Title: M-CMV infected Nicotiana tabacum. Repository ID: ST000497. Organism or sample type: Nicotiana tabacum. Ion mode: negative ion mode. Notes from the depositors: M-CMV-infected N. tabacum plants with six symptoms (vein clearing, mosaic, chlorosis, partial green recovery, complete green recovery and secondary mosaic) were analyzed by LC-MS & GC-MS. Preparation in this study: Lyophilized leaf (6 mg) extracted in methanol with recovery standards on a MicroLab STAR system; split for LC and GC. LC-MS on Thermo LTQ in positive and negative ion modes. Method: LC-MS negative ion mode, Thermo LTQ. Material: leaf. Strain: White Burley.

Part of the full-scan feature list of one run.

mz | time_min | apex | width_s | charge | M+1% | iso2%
411.4 | 4.92 | 9.7e2 | 2 | - | - | -
973.8 | 4.92 | 7.1e2 | 4 | - | - | -
339.3 | 4.93 | 3.1e3 | 2 | - | - | -
413.3 | 4.93 | 1.2e3 | 6 | - | - | -
759.4 | 4.93 | 1.2e3 | 3 | - | - | -
877.0 | 4.93 | 1.1e3 | 4 | 1 | 63 | -
777.0 | 4.93 | 8.2e2 | 5 | - | - | -
842.2 | 4.93 | 7.2e2 | 9 | - | - | -
201.2 | 4.94 | 5.5e3 | 2 | 1 | 17 | -
264.4 | 4.94 | 1.7e3 | 17 | - | - | -
706.9 | 4.94 | 1.6e3 | 3 | - | - | -
394.4 | 4.94 | 1.0e3 | 7 | - | - | -
804.5 | 4.94 | 8.2e2 | 4 | - | - | -
370.3 | 4.94 | 7.7e2 | 6 | - | - | -
935.7 | 4.94 | 7.4e2 | 4 | - | - | -
388.6 | 4.94 | 7.0e2 | 5 | - | - | -
321.2 | 4.94 | 3.0e3 | 2 | - | - | -
415.1 | 4.94 | 1.6e3 | 9 | - | - | -
801.2 | 4.94 | 1.4e3 | 1 | - | - | -
443.2 | 4.94 | 9.6e2 | 3 | - | - | -
935.4 | 4.94 | 9.3e2 | 3 | - | - | -
649.2 | 4.94 | 9.0e2 | 8 | - | - | -
792.6 | 4.94 | 8.2e2 | 10 | - | - | -
643.4 | 4.95 | 8.6e2 | 9 | - | - | -
492.5 | 4.95 | 8.3e2 | 3 | - | - | -
725.5 | 4.95 | 8.1e2 | 3 | - | - | -
437.3 | 4.96 | 5.9e3 | 2 | 1 | 26 | 13
715.1 | 4.96 | 2.6e3 | 2 | 1 | 36 | -
943.4 | 4.96 | 2.0e3 | 2 | - | - | -
286.7 | 4.96 | 1.6e3 | 3 | - | - | -
794.5 | 4.96 | 1.3e3 | 4 | - | - | -
629.5 | 4.96 | 1.1e3 | 4 | - | - | -
831.4 | 4.96 | 8.4e2 | 6 | - | - | -
461.4 | 4.96 | 7.9e2 | 11 | - | - | -
704.9 | 4.96 | 7.1e2 | 7 | - | - | -
263.3 | 4.97 | 4.5e3 | 3 | - | - | -
287.3 | 4.97 | 4.2e3 | 2 | 1 | 24 | -
817.8 | 4.97 | 2.9e3 | 4 | - | - | -
569.5 | 4.97 | 2.5e3 | 4 | - | - | -
238.3 | 4.97 | 1.2e3 | 5 | - | - | -
543.1 | 4.97 | 8.4e2 | 5 | - | - | -
591.2 | 4.98 | 1.2e3 | 8 | - | - | -
869.4 | 4.98 | 1.0e3 | 3 | - | - | -
859.4 | 4.98 | 9.9e2 | 8 | - | - | -
661.2 | 4.98 | 9.5e2 | 12 | - | - | -
747.6 | 4.98 | 8.8e2 | 3 | - | - | -
623.4 | 4.98 | 7.6e2 | 4 | - | - | -
608.6 | 4.98 | 7.5e2 | 4 | - | - | -
515.0 | 4.98 | 7.0e2 | 3 | - | - | -
963.1 | 4.98 | 1.4e3 | 3 | - | - | -
509.4 | 4.98 | 8.0e2 | 4 | - | - | -
565.2 | 4.99 | 1.3e3 | 2 | - | - | -
781.5 | 4.99 | 1.3e3 | 2 | - | - | -
751.3 | 4.99 | 8.5e2 | 2 | - | - | -
904.5 | 4.99 | 7.2e2 | 6 | - | - | -
307.3 | 5.00 | 5.2e3 | 2 | - | - | -
228.3 | 5.00 | 2.0e3 | 8 | - | - | -
376.4 | 5.00 | 1.9e3 | 3 | - | - | -
236.2 | 5.00 | 1.7e3 | 5 | - | - | -
730.5 | 5.00 | 1.6e3 | 5 | - | - | -
841.5 | 5.00 | 1.0e3 | 5 | - | - | -
378.2 | 5.00 | 1.0e3 | 4 | - | - | -
874.6 | 5.00 | 8.6e2 | 3 | - | - | -
934.1 | 5.00 | 7.4e2 | 4 | - | - | -
396.3 | 5.00 | 7.4e2 | 12 | - | - | -
789.5 | 5.01 | 1.4e3 | 7 | - | - | -
613.5 | 5.01 | 1.1e3 | 2 | 1 | 57 | -
408.3 | 5.01 | 1.1e3 | 5 | - | - | -
571.5 | 5.01 | 9.4e2 | 4 | - | - | -
529.3 | 5.01 | 8.3e2 | 4 | - | - | -
702.3 | 5.01 | 8.1e2 | 3 | - | - | -
540.7 | 5.01 | 7.8e2 | 4 | - | - | -
519.3 | 5.01 | 1.6e3 | 4 | - | - | -
843.5 | 5.01 | 1.4e3 | 4 | - | - | -
667.3 | 5.01 | 1.2e3 | 5 | - | - | -
407.1 | 5.01 | 9.2e2 | 5 | - | - | -
972.7 | 5.01 | 7.4e2 | 6 | - | - | -
922.7 | 5.01 | 7.1e2 | 5 | - | - | -
384.1 | 5.02 | 1.2e3 | 4 | - | - | -
507.5 | 5.02 | 1.1e3 | 12 | - | - | -
484.5 | 5.02 | 1.1e3 | 5 | - | - | -
573.3 | 5.02 | 1.1e3 | 9 | - | - | -
358.3 | 5.02 | 9.3e2 | 5 | - | - | -
801.5 | 5.02 | 9.0e2 | 5 | - | - | -
832.4 | 5.03 | 3.9e3 | 4 | - | - | -
380.5 | 5.03 | 3.3e3 | 6 | - | - | -
527.4 | 5.03 | 1.0e3 | 2 | - | - | -
646.6 | 5.03 | 9.3e2 | 3 | - | - | -
467.3 | 5.03 | 8.7e2 | 7 | - | - | -
445.3 | 5.04 | 4.5e3 | 2 | - | - | -
221.3 | 5.04 | 3.8e3 | 2 | - | - | -
833.4 | 5.04 | 3.5e3 | 5 | - | - | -
235.2 | 5.04 | 2.9e3 | 2 | - | - | -
379.5 | 5.04 | 2.2e3 | 2 | - | - | -
443.1 | 5.04 | 2.2e3 | 2 | - | - | -
483.4 | 5.04 | 2.0e3 | 2 | - | - | -
222.3 | 5.04 | 1.4e3 | 3 | - | - | -
378.6 | 5.04 | 1.3e3 | 7 | - | - | -
405.3 | 5.04 | 1.2e3 | 5 | - | - | -
245.1 | 5.04 | 1.1e3 | 18 | - | - | -
685.4 | 5.04 | 1.1e3 | 4 | - | - | -
420.4 | 5.04 | 1.0e3 | 5 | - | - | -
713.4 | 5.04 | 7.7e2 | 10 | - | - | -
385.0 | 5.05 | 4.6e3 | 2 | 1 | 20 | -
273.1 | 5.05 | 4.2e3 | 3 | - | - | -
336.6 | 5.05 | 3.4e3 | 4 | - | - | -
427.0 | 5.05 | 3.4e3 | 2 | - | - | -
381.2 | 5.05 | 2.6e3 | 5 | - | - | -
421.2 | 5.05 | 2.2e3 | 2 | 1 | 42 | -
469.5 | 5.05 | 1.8e3 | 6 | - | - | -
903.7 | 5.05 | 1.6e3 | 2 | - | - | -
387.0 | 5.05 | 1.5e3 | 4 | - | - | -
804.6 | 5.05 | 1.4e3 | 5 | - | - | -
729.5 | 5.05 | 1.3e3 | 2 | - | - | -
951.8 | 5.05 | 1.2e3 | 2 | - | - | -
457.4 | 5.05 | 1.1e3 | 4 | - | - | -
463.0 | 5.05 | 1.1e3 | 4 | - | - | -
705.5 | 5.05 | 1.0e3 | 7 | - | - | -
369.1 | 5.05 | 9.7e2 | 6 | - | - | -
902.4 | 5.05 | 8.4e2 | 8 | - | - | -
771.0 | 5.05 | 8.4e2 | 4 | - | - | -
302.4 | 5.05 | 7.7e2 | 8 | - | - | -
474.8 | 5.05 | 6.0e3 | 2 | - | - | -
491.5 | 5.05 | 5.9e3 | 3 | 1 | 33 | 15
593.3 | 5.05 | 5.4e3 | 3 | - | - | -
413.0 | 5.05 | 3.7e3 | 3 | - | - | -
697.2 | 5.05 | 2.1e3 | 3 | - | - | -
357.1 | 5.05 | 2.0e3 | 6 | - | - | -
451.4 | 5.05 | 1.9e3 | 3 | - | - | -
565.2 | 5.05 | 1.7e3 | 5 | - | - | -
696.6 | 5.05 | 1.6e3 | 3 | - | - | -
308.4 | 5.05 | 1.6e3 | 6 | - | - | -
557.5 | 5.05 | 1.5e3 | 4 | - | - | -
727.4 | 5.05 | 1.0e3 | 11 | - | - | -
465.1 | 5.05 | 1.0e3 | 6 | - | - | -
630.5 | 5.05 | 8.2e2 | 10 | - | - | -
691.4 | 5.05 | 8.1e2 | 5 | - | - | -
631.5 | 5.05 | 8.0e2 | 4 | - | - | -
532.4 | 5.05 | 7.3e2 | 4 | - | - | -
663.4 | 5.06 | 1.6e3 | 4 | 1 | 46 | -
841.7 | 5.06 | 1.5e3 | 3 | - | - | -
672.5 | 5.06 | 1.2e3 | 8 | - | - | -
741.7 | 5.06 | 1.1e3 | 4 | - | - | -
715.4 | 5.06 | 1.0e3 | 10 | - | - | -
855.6 | 5.06 | 9.1e2 | 6 | - | - | -
523.4 | 5.07 | 2.9e3 | 2 | - | - | -
651.5 | 5.07 | 1.6e3 | 9 | - | - | -
471.5 | 5.07 | 1.2e3 | 9 | - | - | -
392.5 | 5.07 | 1.2e3 | 4 | - | - | -
657.4 | 5.07 | 1.1e3 | 12 | - | - | -
587.5 | 5.07 | 1.1e3 | 7 | - | - | -
812.3 | 5.07 | 9.5e2 | 4 | - | - | -
771.8 | 5.07 | 9.3e2 | 5 | - | - | -
478.6 | 5.07 | 8.6e2 | 5 | - | - | -
425.3 | 5.08 | 1.6e3 | 7 | - | - | -
871.7 | 5.08 | 1.5e3 | 7 | - | - | -
424.5 | 5.08 | 1.5e3 | 7 | - | - | -
485.4 | 5.08 | 1.1e3 | 11 | - | - | -
771.4 | 5.08 | 1.1e3 | 7 | - | - | -
561.6 | 5.08 | 9.6e2 | 6 | - | - | -
252.2 | 5.08 | 9.4e2 | 3 | - | - | -
388.6 | 5.08 | 9.0e2 | 6 | - | - | -
453.2 | 5.08 | 8.3e2 | 5 | - | - | -
644.4 | 5.08 | 8.1e2 | 17 | - | - | -
622.4 | 5.08 | 7.6e2 | 5 | - | - | -
243.2 | 5.09 | 6.4e3 | 2 | 1 | 19 | -
280.3 | 5.09 | 3.9e3 | 3 | - | - | -
181.1 | 5.09 | 2.3e3 | 13 | - | - | -
588.8 | 5.09 | 1.1e3 | 8 | - | - | -
389.1 | 5.09 | 1.1e3 | 6 | - | - | -
611.5 | 5.09 | 7.9e2 | 5 | - | - | -
845.7 | 5.09 | 3.9e3 | 6 | - | - | -
904.0 | 5.09 | 2.3e3 | 6 | - | - | -
689.4 | 5.09 | 1.4e3 | 9 | - | - | -
429.4 | 5.09 | 9.0e2 | 4 | - | - | -
642.3 | 5.09 | 8.5e2 | 4 | - | - | -
737.2 | 5.09 | 7.2e2 | 7 | - | - | -
476.9 | 5.09 | 7.1e2 | 3 | - | - | -
327.3 | 5.10 | 6.1e3 | 9 | - | - | -
791.6 | 5.10 | 3.3e3 | 3 | - | - | -
502.3 | 5.10 | 1.8e3 | 5 | - | - | -
482.4 | 5.10 | 1.3e3 | 4 | - | - | -
698.4 | 5.10 | 1.3e3 | 5 | - | - | -
358.4 | 5.10 | 1.1e3 | 5 | - | - | -
354.4 | 5.10 | 1.1e3 | 14 | - | - | -
627.5 | 5.10 | 1.1e3 | 6 | - | - | -
628.4 | 5.10 | 1.1e3 | 6 | - | - | -
500.7 | 5.10 | 9.9e2 | 8 | - | - | -
711.6 | 5.10 | 9.2e2 | 5 | - | - | -
176.1 | 5.10 | 8.1e2 | 11 | - | - | -
854.2 | 5.10 | 7.8e2 | 5 | - | - | -
866.5 | 5.10 | 7.7e2 | 8 | - | - | -
545.4 | 5.11 | 4.0e3 | 2 | 1 | 36 | -
340.3 | 5.11 | 1.6e3 | 11 | - | - | -
461.1 | 5.11 | 1.2e3 | 7 | - | - | -
639.4 | 5.11 | 1.1e3 | 8 | - | - | -
527.5 | 5.11 | 9.4e2 | 8 | - | - | -
640.5 | 5.11 | 8.0e2 | 6 | - | - | -
498.7 | 5.11 | 7.6e2 | 7 | - | - | -
408.4 | 5.11 | 7.4e2 | 5 | - | - | -
364.5 | 5.12 | 3.7e3 | 2 | - | - | -
383.2 | 5.12 | 3.0e3 | 2 | - | - | -
349.4 | 5.12 | 2.6e3 | 3 | - | - | -
426.4 | 5.12 | 2.2e3 | 3 | - | - | -
621.4 | 5.12 | 2.1e3 | 2 | - | - | -
779.3 | 5.12 | 1.4e3 | 7 | - | - | -
667.5 | 5.12 | 1.4e3 | 4 | - | - | -
885.3 | 5.12 | 1.4e3 | 7 | - | - | -
286.3 | 5.12 | 1.2e3 | 4 | - | - | -
728.7 | 5.12 | 1.1e3 | 4 | - | - | -
543.4 | 5.12 | 1.1e3 | 13 | - | - | -
440.4 | 5.12 | 1.0e3 | 7 | - | - | -
641.5 | 5.12 | 1.0e3 | 7 | - | - | -
623.4 | 5.12 | 9.4e2 | 6 | - | - | -
605.7 | 5.12 | 8.2e2 | 3 | - | - | -
756.6 | 5.12 | 7.2e2 | 6 | - | - | -
501.3 | 5.13 | 3.8e3 | 3 | - | - | -
428.4 | 5.13 | 1.5e3 | 3 | - | - | -
881.7 | 5.13 | 1.4e3 | 3 | 1 | 61 | -
410.4 | 5.13 | 1.3e3 | 8 | - | - | -
807.4 | 5.13 | 1.2e3 | 8 | - | - | -
578.7 | 5.13 | 9.7e2 | 4 | - | - | -
518.8 | 5.13 | 8.6e2 | 8 | - | - | -
601.5 | 5.13 | 7.4e2 | 3 | - | - | -
322.3 | 5.13 | 6.0e3 | 2 | - | - | -
508.5 | 5.13 | 7.7e2 | 11 | - | - | -
951.9 | 5.13 | 7.4e2 | 5 | - | - | -
831.7 | 5.14 | 4.3e3 | 8 | - | - | -
237.2 | 5.14 | 3.1e3 | 2 | - | - | -
324.4 | 5.14 | 2.9e3 | 3 | - | - | -
377.3 | 5.14 | 2.4e3 | 7 | - | - | -
624.7 | 5.14 | 1.8e3 | 2 | - | - | -
584.6 | 5.14 | 1.1e3 | 8 | - | - | -
275.2 | 5.14 | 7.2e2 | 4 | - | - | -
698.9 | 5.15 | 3.7e3 | 2 | - | - | -
206.3 | 5.15 | 3.5e3 | 1 | - | - | -
287.3 | 5.15 | 3.0e3 | 2 | - | - | -
524.9 | 5.15 | 2.9e3 | 3 | - | - | -
531.5 | 5.15 | 1.1e3 | 6 | - | - | -
935.5 | 5.15 | 9.4e2 | 3 | - | - | -
626.0 | 5.15 | 9.3e2 | 4 | - | - | -
950.7 | 5.15 | 7.2e2 | 2 | - | - | -
750.6 | 5.15 | 7.2e2 | 3 | - | - | -
579.3 | 5.15 | 5.2e3 | 2 | - | - | -
901.7 | 5.15 | 2.0e3 | 6 | - | - | -
289.3 | 5.15 | 1.5e3 | 8 | - | - | -
478.7 | 5.15 | 1.1e3 | 3 | - | - | -
550.5 | 5.15 | 1.1e3 | 3 | - | - | -
668.5 | 5.15 | 1.1e3 | 15 | - | - | -
541.4 | 5.15 | 9.8e2 | 9 | - | - | -
653.3 | 5.15 | 8.5e2 | 6 | - | - | -
210.2 | 5.15 | 8.4e2 | 8 | - | - | -
655.4 | 5.15 | 8.4e2 | 5 | - | - | -
900.8 | 5.15 | 7.7e2 | 4 | - | - | -
106.2 | 5.16 | 5.7e3 | 9 | - | - | -
537.3 | 5.16 | 4.4e3 | 3 | - | - | -
378.3 | 5.16 | 3.8e3 | 4 | - | - | -
443.1 | 5.16 | 3.3e3 | 2 | - | - | -
351.3 | 5.16 | 3.0e3 | 4 | - | - | -
921.4 | 5.16 | 2.6e3 | 2 | - | - | -
342.4 | 5.16 | 2.1e3 | 7 | - | - | -
643.3 | 5.16 | 1.7e3 | 2 | - | - | -
629.3 | 5.16 | 1.7e3 | 2 | - | - | -
669.6 | 5.16 | 1.6e3 | 7 | - | - | -
402.7 | 5.16 | 1.3e3 | 3 | - | - | -
212.2 | 5.16 | 1.2e3 | 5 | - | - | -
671.1 | 5.16 | 1.2e3 | 4 | - | - | -
240.2 | 5.16 | 1.2e3 | 9 | - | - | -
441.3 | 5.16 | 9.2e2 | 9 | - | - | -
654.5 | 5.16 | 8.9e2 | 4 | - | - | -
429.4 | 5.16 | 8.3e2 | 2 | - | - | -
859.5 | 5.17 | 6.5e3 | 7 | - | - | -
249.1 | 5.17 | 6.2e3 | 2 | - | - | -
778.5 | 5.17 | 2.1e3 | 10 | - | - | -
929.3 | 5.17 | 1.5e3 | 8 | - | - | -
467.5 | 5.17 | 1.1e3 | 8 | - | - | -
770.6 | 5.17 | 8.0e2 | 9 | - | - | -
390.4 | 5.17 | 7.9e2 | 4 | - | - | -
841.8 | 5.18 | 2.9e3 | 2 | - | - | -
96.1 | 5.18 | 1.9e3 | 13 | - | - | -
592.3 | 5.18 | 1.5e3 | 5 | - | - | -
425.1 | 5.18 | 1.2e3 | 4 | - | - | -
743.6 | 5.18 | 1.2e3 | 10 | - | - | -
878.0 | 5.18 | 8.9e2 | 5 | - | - | -
420.5 | 5.18 | 8.6e2 | 4 | - | - | -
953.9 | 5.18 | 8.6e2 | 4 | - | - | -
498.4 | 5.18 | 8.5e2 | 5 | - | - | -
230.1 | 5.18 | 8.4e2 | 12 | - | - | -
480.5 | 5.18 | 7.1e2 | 3 | - | - | -
817.6 | 5.19 | 5.9e3 | 14 | - | - | -
268.4 | 5.19 | 3.8e3 | 3 | - | - | -
713.1 | 5.19 | 1.3e3 | 6 | - | - | -
509.3 | 5.19 | 1.1e3 | 4 | - | - | -
555.6 | 5.19 | 1.0e3 | 5 | - | - | -
461.5 | 5.19 | 1.0e3 | 8 | - | - | -
570.2 | 5.19 | 9.1e2 | 12 | - | - | -
363.3 | 5.19 | 2.7e3 | 10 | - | - | -
613.5 | 5.19 | 2.0e3 | 2 | - | - | -
428.7 | 5.19 | 1.3e3 | 6 | - | - | -
437.4 | 5.19 | 1.3e3 | 12 | - | - | -
388.3 | 5.19 | 1.2e3 | 2 | - | - | -
925.9 | 5.19 | 1.2e3 | 3 | - | - | -
774.5 | 5.19 | 1.0e3 | 7 | - | - | -
773.5 | 5.19 | 8.4e2 | 6 | - | - | -
383.3 | 5.20 | 5.1e3 | 3 | 1 | 34 | -
326.4 | 5.20 | 2.8e3 | 2 | - | - | -
415.2 | 5.20 | 2.2e3 | 4 | - | - | -
400.4 | 5.20 | 1.8e3 | 7 | - | - | -
416.4 | 5.20 | 1.6e3 | 5 | - | - | -
697.0 | 5.20 | 1.0e3 | 3 | - | - | -
261.2 | 5.20 | 1.0e3 | 9 | - | - | -
302.4 | 5.20 | 9.8e2 | 4 | - | - | -
476.5 | 5.20 | 8.8e2 | 4 | - | - | -
203.1 | 5.20 | 7.2e2 | 17 | - | - | -
236.3 | 5.20 | 7.1e2 | 7 | - | - | -
393.2 | 5.21 | 3.7e3 | 2 | - | - | -
578.5 | 5.21 | 2.1e3 | 3 | - | - | -
795.4 | 5.21 | 1.7e3 | 16 | - | - | -
443.4 | 5.21 | 1.7e3 | 4 | - | - | -
728.6 | 5.21 | 1.5e3 | 1 | - | - | -
391.4 | 5.21 | 1.5e3 | 12 | - | - | -
473.4 | 5.21 | 1.5e3 | 9 | - | - | -
828.4 | 5.21 | 1.3e3 | 9 | - | - | -
829.5 | 5.21 | 1.1e3 | 8 | - | - | -
545.5 | 5.21 | 1.1e3 | 4 | - | - | -
750.8 | 5.21 | 1.0e3 | 3 | - | - | -
713.6 | 5.21 | 1.0e3 | 6 | - | - | -
469.5 | 5.21 | 8.4e2 | 9 | - | - | -
459.3 | 5.22 | 2.4e3 | 3 | - | - | -
776.6 | 5.22 | 2.3e3 | 3 | - | - | -
394.1 | 5.22 | 2.2e3 | 9 | - | - | -
306.5 | 5.22 | 1.9e3 | 2 | - | - | -
581.3 | 5.22 | 1.7e3 | 4 | - | - | -
289.6 | 5.22 | 1.4e3 | 2 | - | - | -
757.0 | 5.22 | 1.4e3 | 6 | - | - | -
350.5 | 5.22 | 9.7e2 | 5 | - | - | -
267.3 | 5.23 | 5.5e3 | 2 | - | - | -
301.3 | 5.23 | 3.6e3 | 4 | - | - | -
683.6 | 5.23 | 1.3e3 | 5 | - | - | -
694.9 | 5.23 | 9.2e2 | 4 | - | - | -
794.4 | 5.23 | 3.4e3 | 15 | - | - | -
903.7 | 5.23 | 3.3e3 | 5 | - | - | -
195.2 | 5.23 | 2.0e3 | 4 | - | - | -
460.5 | 5.23 | 1.5e3 | 3 | - | - | -
487.4 | 5.23 | 1.2e3 | 18 | - | - | -
810.5 | 5.23 | 1.2e3 | 4 | - | - | -
918.2 | 5.23 | 9.5e2 | 5 | - | - | -
693.1 | 5.23 | 9.0e2 | 3 | - | - | -
511.5 | 5.23 | 7.9e2 | 6 | - | - | -
537.2 | 5.24 | 4.2e3 | 2 | - | - | -
643.2 | 5.24 | 3.8e3 | 3 | - | - | -
369.4 | 5.24 | 3.3e3 | 5 | 1 | 40 | -
727.0 | 5.24 | 2.2e3 | 3 | - | - | -
684.3 | 5.24 | 2.2e3 | 2 | 1 | 62 | -
704.3 | 5.24 | 2.1e3 | 2 | - | - | -
690.8 | 5.24 | 2.1e3 | 2 | - | - | -
884.3 | 5.24 | 1.8e3 | 8 | - | - | -
698.3 | 5.24 | 1.8e3 | 3 | - | - | -
917.8 | 5.24 | 1.1e3 | 8 | - | - | -
703.7 | 5.24 | 1.1e3 | 4 | - | - | -
259.2 | 5.24 | 7.9e2 | 15 | - | - | -
741.6 | 5.24 | 7.3e2 | 3 | - | - | -
596.5 | 5.25 | 5.0e3 | 2 | 1 | 44 | -
855.8 | 5.25 | 4.8e3 | 7 | - | - | -
270.4 | 5.25 | 3.7e3 | 12 | - | - | -
221.3 | 5.25 | 3.6e3 | 2 | - | - | -
415.4 | 5.25 | 2.0e3 | 4 | - | - | -
668.3 | 5.25 | 1.9e3 | 1 | - | - | -
771.5 | 5.25 | 1.1e3 | 5 | - | - | -
642.3 | 5.25 | 1.1e3 | 3 | - | - | -
700.3 | 5.26 | 4.2e3 | 1 | - | - | -
211.2 | 5.26 | 2.2e3 | 10 | - | - | -
465.5 | 5.26 | 1.3e3 | 9 | - | - | -
392.6 | 5.26 | 4.7e3 | 6 | - | - | -
529.3 | 5.26 | 3.5e3 | 2 | - | - | -
489.6 | 5.26 | 2.3e3 | 2 | - | - | -
929.7 | 5.26 | 1.6e3 | 7 | - | - | -
513.4 | 5.26 | 1.6e3 | 6 | - | - | -
435.4 | 5.26 | 1.5e3 | 8 | - | - | -
702.0 | 5.26 | 1.2e3 | 5 | - | - | -
431.1 | 5.26 | 1.2e3 | 3 | - | - | -
110.1 | 5.26 | 1.2e3 | 16 | - | - | -
571.3 | 5.26 | 9.0e2 | 3 | - | - | -
751.6 | 5.26 | 7.4e2 | 4 | - | - | -
444.8 | 5.27 | 5.0e3 | 3 | - | - | -
254.6 | 5.27 | 4.1e3 | 17 | - | - | -
429.2 | 5.27 | 3.0e3 | 4 | 1 | 32 | -
674.9 | 5.27 | 2.9e3 | 7 | - | - | -
637.5 | 5.27 | 2.5e3 | 2 | 1 | 58 | -
699.4 | 5.27 | 2.5e3 | 4 | - | - | -
160.2 | 5.27 | 2.4e3 | 9 | - | - | -
651.1 | 5.27 | 2.1e3 | 3 | - | - | -
790.6 | 5.27 | 1.7e3 | 5 | - | - | -
504.8 | 5.27 | 1.5e3 | 3 | - | - | -
628.6 | 5.27 | 1.2e3 | 5 | - | - | -
247.2 | 5.27 | 1.1e3 | 7 | - | - | -
192.2 | 5.27 | 7.7e2 | 5 | - | - | -
624.8 | 5.28 | 3.7e3 | 2 | - | - | -
488.6 | 5.28 | 1.5e3 | 5 | - | - | -
807.3 | 5.28 | 1.3e3 | 6 | - | - | -
